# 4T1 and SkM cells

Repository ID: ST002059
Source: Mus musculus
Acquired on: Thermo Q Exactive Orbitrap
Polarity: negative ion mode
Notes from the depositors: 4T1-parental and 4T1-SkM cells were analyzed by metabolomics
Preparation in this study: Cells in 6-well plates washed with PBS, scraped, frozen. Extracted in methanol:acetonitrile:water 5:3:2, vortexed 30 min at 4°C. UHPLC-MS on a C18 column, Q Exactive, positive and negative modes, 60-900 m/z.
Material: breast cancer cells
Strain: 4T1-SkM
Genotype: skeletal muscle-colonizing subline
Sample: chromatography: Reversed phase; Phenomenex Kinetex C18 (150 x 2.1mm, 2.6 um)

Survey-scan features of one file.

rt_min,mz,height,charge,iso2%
3.85,432.829,1.4e4,-,-
3.85,208.934,1.2e4,-,-
3.85,430.833,1.2e4,-,-
3.85,237.098,1.2e4,-,-
3.85,198.917,1.2e4,-,-
3.85,278.920,1.1e4,-,-
3.85,116.982,1.1e4,-,-
3.85,314.905,1.0e4,-,-
3.85,116.958,9.5e3,-,-
3.85,256.902,8.7e3,-,-
3.85,114.979,8.5e3,-,-
3.85,280.910,8.5e3,-,-
3.85,234.913,8.5e3,-,-
3.85,166.983,7.9e3,-,-
3.85,306.960,7.4e3,-,-
3.85,269.249,7.1e3,-,-
3.85,314.880,6.1e3,-,-
3.86,98.965,2.5e4,-,-
3.86,219.175,1.4e4,-,-
3.86,452.835,1.0e4,-,-
3.86,309.856,8.5e3,-,-
3.86,320.837,8.4e3,-,-
3.87,144.044,9.9e3,-,-
3.87,138.895,7.6e3,-,-
3.87,180.951,5.8e3,-,-
3.87,227.201,4.1e4,-,-
3.87,98.972,2.8e4,-,-
3.87,125.899,2.7e4,-,-
3.87,136.961,1.7e4,-,-
3.87,235.100,1.1e4,-,-
3.87,287.080,1.0e4,-,-
3.87,312.856,9.5e3,-,-
3.87,173.008,6.3e3,-,-
3.88,213.185,2.2e4,-,-
3.88,111.007,2.0e4,-,-
3.88,252.924,1.8e4,-,-
3.88,225.186,1.2e4,-,-
3.88,223.125,6.5e3,-,-
3.89,273.883,2.1e4,-,-
3.89,266.900,1.4e4,-,-
3.89,143.034,8.9e3,-,-
3.89,512.299,8.3e3,-,-
3.89,177.902,7.3e3,-,-
3.89,528.293,6.2e3,-,-
3.90,198.954,1.3e4,-,-
3.90,526.315,9.2e3,-,-
3.90,118.997,7.6e3,-,-
3.90,240.081,2.7e4,-,-
3.90,284.911,9.1e3,-,-
3.90,340.884,6.5e3,-,-
3.90,97.974,6.3e3,-,-
3.91,96.976,4.1e4,-,-
3.91,132.867,1.2e4,-,-
3.91,192.022,1.2e4,-,-
3.91,155.946,6.3e3,-,-
3.91,233.046,5.8e3,-,-
3.92,167.836,2.5e4,-,-
3.92,254.900,2.2e4,-,-
3.92,125.023,5.9e3,-,-
3.92,119.932,5.5e3,-,-
3.92,185.092,5.5e3,-,-
3.92,108.995,5.1e3,-,-
3.92,338.888,5.0e3,-,-
3.92,136.006,4.5e3,-,-
3.93,158.892,7.0e4,-,-
3.93,137.939,1.2e4,-,-
3.93,339.003,8.0e3,-,-
3.93,100.967,7.0e3,-,-
3.93,133.990,4.6e3,-,-
3.93,169.833,2.7e4,-,-
3.93,136.942,1.9e4,-,-
3.93,82.953,1.4e4,-,-
3.93,171.831,1.4e4,-,-
3.93,153.021,7.7e3,-,-
3.93,150.055,7.0e3,-,-
3.93,134.864,5.6e3,-,-
3.94,136.897,2.2e4,-,-
3.94,234.819,2.1e4,-,-
3.94,235.820,5.7e3,-,-
3.95,208.104,7.7e3,-,-
3.95,290.945,4.8e3,-,-
3.96,143.914,1.3e4,-,-
3.96,171.910,5.0e3,-,-
3.96,292.890,5.0e3,-,-
3.96,173.063,4.9e3,-,-
3.96,167.070,4.4e3,-,-
3.96,176.071,4.2e3,-,-
3.97,236.817,8.2e3,-,-
3.97,261.025,8.1e3,-,-
3.97,184.954,4.9e3,-,-
3.97,232.939,4.5e3,-,-
3.98,269.212,4.6e3,-,-
3.99,174.961,6.0e3,-,-
3.99,163.024,5.9e3,-,-
3.99,357.155,5.6e3,-,-
4.00,317.890,5.5e3,-,-
4.00,376.856,3.5e3,-,-
4.01,91.029,4.1e4,-,-
4.01,97.028,6.5e3,-,-
4.01,192.926,4.2e3,-,-
4.02,372.808,2.0e4,-,-
4.02,130.956,8.6e3,-,-
4.02,286.086,5.8e3,-,-
4.02,374.806,5.6e3,-,-
4.02,100.967,6.4e3,-,-
4.02,158.089,5.1e3,-,-
4.02,138.986,4.7e3,-,-
4.03,296.820,6.2e4,-,-
4.03,125.899,1.0e4,-,-
4.03,116.042,5.5e3,-,-
4.03,102.026,4.5e3,-,-
4.03,154.086,3.3e3,-,-
4.04,297.828,1.5e4,-,-
4.04,158.949,1.0e4,-,-
4.04,119.923,5.7e3,-,-
4.05,296.829,6.0e4,-,-
4.05,215.859,1.3e4,-,-
4.05,314.785,8.6e3,-,-
4.05,394.756,7.7e3,-,-
4.05,373.808,6.5e3,-,-
4.05,83.012,2.8e3,-,-
4.06,394.867,5.7e3,-,-
4.06,315.894,5.1e3,-,-
4.06,190.014,4.3e3,-,-
4.07,297.820,1.3e4,-,-
4.07,276.820,8.5e3,-,-
4.07,176.894,8.4e3,-,-
4.07,136.006,4.5e3,-,-
4.07,100.022,3.6e3,-,-
4.07,212.864,3.2e3,-,-
4.07,292.837,6.8e4,-,-
4.07,159.938,7.7e3,-,-
4.07,227.960,5.5e3,-,-
4.07,318.778,5.2e3,-,-
4.07,242.859,4.3e3,-,-
4.08,97.974,4.2e3,-,-
4.08,187.133,3.7e3,-,-
4.08,102.955,3.4e3,-,-
4.10,317.779,1.9e4,-,-
4.10,199.850,1.4e4,-,-
4.10,293.837,1.1e4,-,-
4.10,219.852,6.4e3,-,-
4.10,125.899,5.2e3,-,-
4.10,176.071,5.0e3,-,-
4.10,211.133,3.4e3,-,-
4.11,218.852,6.1e4,1,-
4.11,316.779,5.1e4,-,-
4.11,218.858,1.3e4,-,-
4.11,343.140,4.3e3,-,-
4.11,236.861,3.2e3,-,-
4.12,192.911,8.0e4,-,-
4.12,232.979,2.6e4,-,-
4.12,144.073,4.1e3,-,-
4.12,169.122,3.7e3,-,-
4.12,104.017,3.2e3,-,-
4.13,157.051,1.7e4,-,-
4.13,147.066,1.2e4,-,-
4.13,134.071,8.3e3,-,-
4.13,186.078,7.8e3,-,-
4.13,190.073,5.5e3,-,-
4.13,256.902,3.3e3,-,-
4.14,131.035,1.6e4,-,-
4.14,203.904,6.3e3,-,-
4.15,121.051,1.4e4,-,-
4.15,92.973,3.4e3,-,-
4.16,107.035,4.6e4,-,-
4.16,107.037,9.0e3,-,-
4.16,168.102,3.9e3,-,-
4.17,132.055,5.9e4,1,-
4.17,120.055,4.6e4,-,-
4.17,145.051,3.8e4,-,-
4.17,339.796,2.3e4,-,-
4.17,342.798,2.0e4,-,-
4.17,131.035,1.6e4,-,-
4.17,171.067,1.4e4,-,-
4.17,146.071,7.9e3,-,-
4.17,165.077,7.1e3,-,-
4.17,202.073,6.9e3,-,-
4.17,173.046,6.0e3,-,-
4.17,96.055,5.5e3,-,-
4.17,164.082,4.9e3,-,-
4.17,170.081,4.8e3,-,-
4.17,130.094,4.4e3,-,-
4.17,201.957,4.4e3,-,-
4.17,116.079,3.8e3,-,-
4.17,172.142,3.6e3,-,-
4.17,156.056,3.4e3,-,-
4.17,227.165,3.3e3,-,-
4.18,340.796,4.4e4,-,-
4.18,150.066,3.4e4,-,-
4.18,336.795,1.9e4,-,-
4.18,162.066,1.6e4,-,-
4.18,133.051,1.4e4,-,-
4.18,177.077,9.4e3,-,-
4.18,154.050,5.7e3,-,-
4.18,335.798,4.6e3,-,-
4.18,191.093,4.5e3,-,-
4.18,197.909,4.3e3,-,-
4.18,142.040,4.2e3,-,-
4.20,200.858,1.4e4,-,-
4.21,76.969,3.5e4,-,-
4.21,338.795,3.3e4,-,-
4.21,337.796,3.1e4,-,-
4.21,334.797,3.0e4,-,-
4.21,341.796,8.6e3,-,-
4.21,168.077,6.5e3,-,-
4.21,145.922,4.8e3,-,-
4.22,240.870,6.8e4,-,-
4.22,237.871,5.1e4,-,-
4.22,238.870,5.1e4,-,-
4.22,236.870,3.1e4,-,-
4.22,239.871,2.9e4,-,-
4.22,189.077,1.3e4,-,-
4.22,142.989,6.6e3,-,-
4.22,108.055,5.7e3,-,-
4.22,206.905,5.6e3,-,-
4.22,201.944,5.3e3,-,-
4.22,135.066,4.6e3,-,-
4.22,207.088,4.4e3,-,-
4.22,241.870,4.2e3,-,-
4.22,116.958,4.0e3,-,-
4.22,192.890,3.7e3,-,-
4.22,256.865,3.5e3,-,-
4.22,270.889,3.3e3,-,-
4.23,234.872,4.1e4,-,-
4.23,163.061,2.9e4,-,-
4.23,144.056,6.1e3,-,-
4.23,192.077,5.6e3,-,-
4.23,180.077,5.6e3,-,-
4.23,142.943,5.2e3,-,-
4.23,176.046,4.8e3,-,-
4.23,209.067,4.8e3,-,-
4.23,208.934,4.3e3,-,-
4.23,389.309,4.0e3,-,-
4.23,111.044,3.8e3,-,-
4.23,174.066,3.6e3,-,-
4.24,200.903,5.8e3,-,-
4.24,201.077,4.7e3,-,-
4.24,135.038,4.0e3,-,-
4.24,119.932,3.6e3,-,-
4.25,149.054,5.5e3,-,-
4.25,138.909,9.0e3,-,-
4.25,163.967,8.8e3,-,-
4.25,125.054,4.1e3,-,-
4.26,178.972,4.0e4,-,-
4.26,181.009,2.8e4,-,-
4.26,220.913,1.6e4,-,-
4.26,164.963,8.3e3,-,-
4.26,200.944,6.6e3,-,-
4.26,270.942,6.1e3,-,-
4.26,236.921,5.6e3,-,-
4.26,219.030,5.5e3,-,-
4.26,122.966,5.3e3,-,-
4.26,140.071,5.0e3,-,-
4.26,141.988,4.9e3,-,-
4.26,197.067,4.6e3,-,-
4.26,230.880,3.8e3,-,-
4.26,264.916,3.7e3,-,-
4.26,104.017,3.2e3,-,-
4.27,152.977,6.6e4,-,-
4.27,166.993,5.2e4,-,-
4.27,254.961,2.4e4,-,-
4.27,240.945,2.3e4,-,-
4.27,194.988,2.2e4,-,-
4.27,184.949,2.0e4,-,-
4.27,180.972,1.7e4,-,-
4.27,184.915,1.7e4,-,-
4.27,228.931,1.5e4,-,-
4.27,116.971,9.7e3,-,-
4.27,118.950,9.5e3,-,-
4.27,246.960,9.5e3,-,-
4.27,246.981,8.7e3,-,-
4.27,198.931,7.7e3,-,-
4.27,114.988,7.1e3,-,-
4.27,244.971,7.1e3,-,-
4.27,180.925,6.9e3,-,-
4.27,223.019,6.5e3,-,-
4.27,158.943,6.3e3,-,-
4.27,104.952,6.0e3,-,-
4.27,274.906,5.9e3,-,-
4.27,234.981,5.5e3,-,-
4.27,278.932,4.4e3,-,-
4.27,184.875,3.8e3,-,-
4.28,176.983,8.5e4,-,-
4.28,164.956,6.5e4,-,-
4.28,218.949,3.2e4,-,-
4.28,204.970,2.5e4,-,-
4.28,232.965,2.3e4,-,-
4.28,206.897,2.2e4,-,-
4.28,188.939,1.8e4,-,-
4.28,102.955,1.8e4,-,-
4.28,198.965,1.4e4,-,-
4.28,256.846,1.2e4,-,-
4.28,200.954,1.1e4,-,-
4.28,209.004,1.0e4,-,-
4.28,186.938,7.8e3,-,-
4.28,232.944,7.8e3,-,-
4.28,260.976,7.1e3,-,-
4.28,244.875,6.9e3,-,-
4.28,262.976,6.2e3,-,-
4.28,220.965,5.8e3,-,-
4.28,258.942,5.2e3,-,-
4.28,129.018,5.2e3,-,-
4.28,180.951,4.8e3,-,-
4.28,268.942,4.7e3,-,-
4.28,138.998,3.5e3,-,-
4.28,138.055,3.4e3,-,-
4.29,162.959,3.9e4,-,-
4.29,190.954,3.5e4,-,-
4.29,214.939,1.7e4,-,-
4.29,156.954,1.5e4,-,-
4.29,196.928,8.7e3,-,-
4.29,230.955,7.2e3,-,-
4.29,177.982,4.8e3,-,-
4.29,118.941,4.7e3,-,-
4.29,206.967,4.2e3,-,-
4.29,234.923,4.1e3,-,-
4.29,123.030,3.7e3,-,-
4.29,208.072,3.3e3,-,-
4.31,224.915,4.2e3,-,-
4.32,150.961,5.7e3,-,-
4.32,178.941,5.1e3,-,-
4.32,76.957,4.1e3,-,-
4.33,116.958,5.0e3,-,-
4.33,142.989,4.9e3,-,-
4.33,120.037,4.8e3,-,-
4.33,116.042,3.9e3,-,-
4.35,184.889,4.6e3,-,-
4.35,168.989,3.6e3,-,-
4.35,123.901,3.5e3,-,-
4.36,149.054,4.6e3,-,-
4.36,260.852,4.4e3,-,-
4.36,123.007,4.0e3,-,-
4.36,178.933,3.8e3,-,-
4.36,168.102,3.2e3,-,-
4.37,150.055,3.7e3,-,-
4.37,123.030,3.5e3,-,-
4.37,116.078,3.4e3,-,-
4.38,274.906,3.5e3,-,-
4.38,113.925,3.2e3,-,-
4.39,262.853,5.7e3,-,-
4.39,139.943,5.1e3,-,-
4.39,208.934,3.9e3,-,-
4.39,258.869,3.7e3,-,-
4.39,154.086,3.4e3,-,-
4.39,270.888,3.3e3,-,-
4.40,96.027,5.8e3,-,-
4.40,227.165,5.0e3,-,-
4.40,233.154,4.6e3,-,-
4.40,82.953,4.1e3,-,-
4.40,190.072,3.8e3,-,-
4.40,152.034,3.3e3,-,-
4.40,241.870,3.1e3,-,-
4.40,189.888,3.1e3,-,-
4.40,187.072,3.1e3,-,-
4.41,121.030,7.4e3,-,-
4.41,96.044,3.3e3,-,-
4.41,119.932,3.3e3,-,-
4.42,253.987,3.6e3,-,-
4.42,149.023,3.0e3,-,-
4.43,92.973,4.2e3,-,-
4.43,208.105,3.5e3,-,-
4.44,172.141,3.0e3,-,-
4.45,138.018,5.4e3,-,-
4.45,112.026,2.8e3,-,-
4.45,166.983,2.7e3,-,-
4.46,242.859,4.3e3,-,-
4.46,136.014,4.1e3,-,-
4.46,184.875,3.6e3,-,-
4.46,138.055,3.4e3,-,-
4.47,139.061,2.8e3,-,-
4.48,141.988,4.7e3,-,-
4.48,111.038,3.1e3,-,-
4.48,209.102,3.1e3,-,-
4.48,167.070,3.0e3,-,-
4.50,92.973,3.4e3,-,-
4.51,132.945,2.7e3,-,-
4.52,334.797,6.1e3,-,-
4.52,180.041,3.9e3,-,-
4.52,76.957,3.0e3,-,-
4.53,83.000,4.9e3,-,-
4.53,172.027,3.9e3,-,-
4.53,184.889,3.9e3,-,-
4.53,253.987,3.8e3,-,-
4.53,135.066,3.4e3,-,-
4.53,143.914,3.4e3,-,-
4.53,185.056,3.4e3,-,-
4.53,144.056,2.7e3,-,-
4.54,183.933,4.8e3,-,-
4.54,295.831,4.7e3,-,-
4.54,262.819,3.4e3,-,-
4.54,123.030,3.3e3,-,-
4.54,197.117,3.1e3,-,-
4.54,258.868,2.6e3,-,-
4.55,143.034,4.7e3,-,-
4.55,100.998,4.6e3,-,-
4.55,150.055,4.1e3,-,-
4.55,133.024,3.8e3,-,-
4.55,112.022,3.6e3,-,-
4.55,343.140,3.6e3,-,-
